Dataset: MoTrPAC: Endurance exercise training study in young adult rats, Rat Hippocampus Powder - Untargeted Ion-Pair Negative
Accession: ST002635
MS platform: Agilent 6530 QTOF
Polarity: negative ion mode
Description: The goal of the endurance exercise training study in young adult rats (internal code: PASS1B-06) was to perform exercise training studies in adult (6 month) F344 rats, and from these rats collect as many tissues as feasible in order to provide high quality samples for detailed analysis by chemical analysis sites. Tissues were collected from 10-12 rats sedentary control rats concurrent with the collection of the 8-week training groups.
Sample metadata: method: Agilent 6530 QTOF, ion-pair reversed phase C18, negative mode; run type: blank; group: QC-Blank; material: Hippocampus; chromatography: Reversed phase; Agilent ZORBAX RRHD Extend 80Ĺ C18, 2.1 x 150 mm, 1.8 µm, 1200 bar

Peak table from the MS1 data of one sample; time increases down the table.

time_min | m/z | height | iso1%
16.85 | 590.392 | 8.0e2 | -
16.85 | 761.804 | 7.4e2 | -
16.85 | 328.198 | 5.5e2 | -
16.87 | 751.546 | 1.1e3 | -
16.87 | 1188.431 | 7.0e2 | -
16.87 | 748.596 | 6.7e2 | -
16.88 | 516.966 | 1.2e3 | -
16.88 | 1013.504 | 1.1e3 | 40
16.88 | 941.606 | 9.7e2 | -
16.88 | 954.580 | 9.4e2 | 61
16.88 | 1162.410 | 6.8e2 | -
16.90 | 484.278 | 1.2e3 | -
16.90 | 992.521 | 1.1e3 | -
16.90 | 778.565 | 1.1e3 | -
16.90 | 580.117 | 9.0e2 | -
16.90 | 492.321 | 6.8e2 | -
16.90 | 815.712 | 5.6e2 | -
16.92 | 826.602 | 7.3e2 | -
16.92 | 893.640 | 7.2e2 | -
16.93 | 1101.711 | 9.0e2 | -
16.93 | 561.359 | 8.4e2 | -
16.93 | 927.566 | 6.5e2 | -
16.93 | 382.130 | 6.1e2 | -
16.95 | 749.545 | 1.2e3 | -
16.95 | 783.558 | 1.0e3 | -
16.95 | 749.610 | 9.4e2 | -
16.95 | 814.593 | 8.0e2 | -
16.95 | 747.568 | 7.7e2 | -
16.95 | 836.627 | 7.6e2 | -
16.95 | 1015.519 | 6.9e2 | -
16.95 | 601.945 | 6.6e2 | -
16.95 | 1077.436 | 6.2e2 | -
16.97 | 952.525 | 9.0e2 | -
16.97 | 571.026 | 7.6e2 | -
16.97 | 1162.461 | 7.3e2 | -
16.97 | 1120.515 | 6.3e2 | -
16.97 | 902.597 | 6.1e2 | -
16.97 | 801.686 | 5.6e2 | -
16.98 | 947.577 | 9.8e2 | -
16.98 | 392.975 | 7.2e2 | -
16.98 | 1134.454 | 6.5e2 | -
17.00 | 963.493 | 1.6e3 | -
17.00 | 852.499 | 9.8e2 | -
17.00 | 925.557 | 7.9e2 | -
17.00 | 614.560 | 7.8e2 | -
17.00 | 1186.687 | 6.9e2 | -
17.00 | 1151.909 | 6.4e2 | -
17.02 | 674.496 | 1.4e3 | -
17.02 | 677.998 | 1.0e3 | -
17.02 | 957.553 | 1.0e3 | -
17.02 | 465.174 | 9.7e2 | -
17.02 | 305.023 | 8.9e2 | -
17.02 | 983.821 | 8.6e2 | -
17.02 | 750.073 | 7.1e2 | -
17.02 | 489.021 | 7.0e2 | -
17.02 | 785.585 | 6.1e2 | -
17.03 | 529.273 | 1.7e3 | -
17.03 | 425.276 | 1.6e3 | -
17.03 | 561.484 | 1.2e3 | -
17.03 | 538.201 | 9.8e2 | -
17.03 | 769.551 | 8.4e2 | -
17.03 | 627.557 | 7.6e2 | -
17.03 | 1030.658 | 6.8e2 | -
17.03 | 511.255 | 6.3e2 | -
17.05 | 491.321 | 1.4e3 | -
17.05 | 614.251 | 1.3e3 | -
17.05 | 617.226 | 1.3e3 | -
17.05 | 1016.599 | 1.2e3 | -
17.05 | 510.254 | 1.1e3 | -
17.05 | 957.801 | 1.0e3 | -
17.05 | 1084.850 | 9.8e2 | 79
17.05 | 982.021 | 8.6e2 | -
17.05 | 758.562 | 8.3e2 | -
17.05 | 839.567 | 6.6e2 | -
17.07 | 448.274 | 1.5e3 | -
17.07 | 428.251 | 1.1e3 | -
17.07 | 776.584 | 1.1e3 | -
17.07 | 570.332 | 1.0e3 | -
17.07 | 1099.481 | 9.6e2 | -
17.07 | 559.957 | 9.5e2 | -
17.07 | 611.278 | 8.0e2 | -
17.07 | 984.826 | 7.3e2 | 77
17.07 | 1014.810 | 7.3e2 | -
17.07 | 899.612 | 6.8e2 | -
17.08 | 930.536 | 1.6e3 | -
17.08 | 1029.873 | 1.5e3 | 99
17.08 | 749.552 | 1.2e3 | -
17.08 | 431.224 | 9.2e2 | -
17.08 | 761.804 | 8.3e2 | -
17.08 | 633.038 | 8.1e2 | -
17.08 | 855.596 | 8.0e2 | -
17.10 | 495.307 | 8.4e2 | -
17.10 | 938.619 | 8.4e2 | -
17.10 | 481.122 | 8.4e2 | -
17.10 | 835.538 | 8.2e2 | -
17.10 | 653.029 | 5.9e2 | -
17.12 | 714.629 | 1.1e3 | -
17.12 | 925.571 | 1.0e3 | -
17.12 | 931.757 | 8.7e2 | -
17.12 | 1183.458 | 6.1e2 | -
17.13 | 572.313 | 1.6e3 | -
17.13 | 447.034 | 7.8e2 | -
17.13 | 927.561 | 6.7e2 | -
17.13 | 576.378 | 6.7e2 | -
17.15 | 814.561 | 9.9e2 | -
17.15 | 1040.036 | 6.8e2 | -
17.15 | 837.561 | 6.4e2 | -
17.15 | 916.603 | 5.5e2 | -
17.17 | 965.510 | 7.6e2 | -
17.17 | 923.585 | 7.2e2 | -
17.17 | 998.741 | 6.4e2 | -
17.17 | 1034.604 | 5.8e2 | -
17.18 | 910.637 | 1.0e3 | -
17.18 | 748.523 | 9.7e2 | -
17.18 | 931.549 | 8.4e2 | -
17.18 | 851.648 | 7.1e2 | -
17.18 | 538.196 | 5.4e2 | -
17.20 | 713.624 | 1.4e3 | -
17.20 | 1183.466 | 8.2e2 | -
17.20 | 1015.519 | 6.8e2 | -
17.20 | 1019.590 | 6.3e2 | -
17.20 | 1100.494 | 5.9e2 | -
17.22 | 748.611 | 1.2e3 | -
17.22 | 545.282 | 7.9e2 | -
17.22 | 561.362 | 7.8e2 | -
17.22 | 876.672 | 6.5e2 | -
17.23 | 726.626 | 1.2e3 | -
17.23 | 836.618 | 1.1e3 | -
17.23 | 1020.585 | 9.2e2 | -
17.23 | 1162.470 | 9.0e2 | -
17.23 | 392.975 | 8.6e2 | -
17.23 | 846.776 | 7.9e2 | -
17.23 | 562.930 | 7.8e2 | -
17.23 | 762.975 | 7.7e2 | -
17.23 | 675.020 | 6.4e2 | -
17.23 | 836.542 | 5.6e2 | -
17.25 | 513.993 | 1.1e3 | -
17.27 | 783.564 | 1.5e3 | -
17.27 | 894.635 | 1.2e3 | -
17.27 | 833.649 | 9.3e2 | -
17.27 | 720.558 | 6.8e2 | -
17.28 | 891.600 | 9.4e2 | -
17.28 | 773.596 | 8.5e2 | -
17.28 | 924.867 | 8.5e2 | -
17.28 | 823.504 | 8.3e2 | -
17.28 | 1020.494 | 7.3e2 | -
17.30 | 838.562 | 1.3e3 | -
17.30 | 593.019 | 1.3e3 | -
17.30 | 717.590 | 8.2e2 | -
17.30 | 758.566 | 7.8e2 | -
17.30 | 877.662 | 7.3e2 | -
17.30 | 683.609 | 7.1e2 | -
17.32 | 938.590 | 1.3e3 | -
17.32 | 963.533 | 1.1e3 | -
17.32 | 305.023 | 8.1e2 | -
17.32 | 746.512 | 8.1e2 | -
17.32 | 952.677 | 7.7e2 | -
17.32 | 964.585 | 7.3e2 | -
17.33 | 654.593 | 1.1e3 | -
17.33 | 377.190 | 9.7e2 | -
17.33 | 769.543 | 9.1e2 | -
17.33 | 773.663 | 8.8e2 | -
17.33 | 681.610 | 8.4e2 | -
17.33 | 1099.489 | 7.1e2 | -
17.33 | 908.546 | 6.9e2 | -
17.35 | 927.565 | 1.2e3 | -
17.35 | 340.209 | 1.1e3 | -
17.35 | 969.521 | 8.7e2 | -
17.35 | 618.302 | 7.3e2 | -
17.35 | 656.003 | 6.2e2 | -
17.35 | 726.935 | 6.0e2 | -
17.37 | 815.554 | 1.6e3 | -
17.37 | 851.546 | 6.6e2 | -
17.38 | 848.575 | 1.4e3 | 81
17.38 | 939.578 | 1.1e3 | -
17.38 | 890.657 | 7.7e2 | -
17.38 | 929.612 | 6.7e2 | -
17.40 | 968.528 | 1.4e3 | -
17.40 | 561.359 | 1.0e3 | -
17.40 | 1030.517 | 1.0e3 | -
17.40 | 904.573 | 1.0e3 | -
17.40 | 826.603 | 1.0e3 | -
17.40 | 952.531 | 8.7e2 | -
17.40 | 615.990 | 8.4e2 | -
17.40 | 559.955 | 7.8e2 | -
17.42 | 778.576 | 1.4e3 | -
17.42 | 931.757 | 8.0e2 | -
17.42 | 392.976 | 6.6e2 | -
17.43 | 933.501 | 1.6e3 | -
17.43 | 898.619 | 1.3e3 | -
17.43 | 910.630 | 1.2e3 | -
17.43 | 877.673 | 7.6e2 | -
17.45 | 879.519 | 1.4e3 | -
17.45 | 892.613 | 1.4e3 | -
17.45 | 1138.480 | 9.5e2 | -
17.45 | 852.502 | 8.1e2 | -
17.47 | 959.620 | 1.4e3 | -
17.47 | 818.529 | 1.3e3 | -
17.47 | 1140.490 | 1.3e3 | -
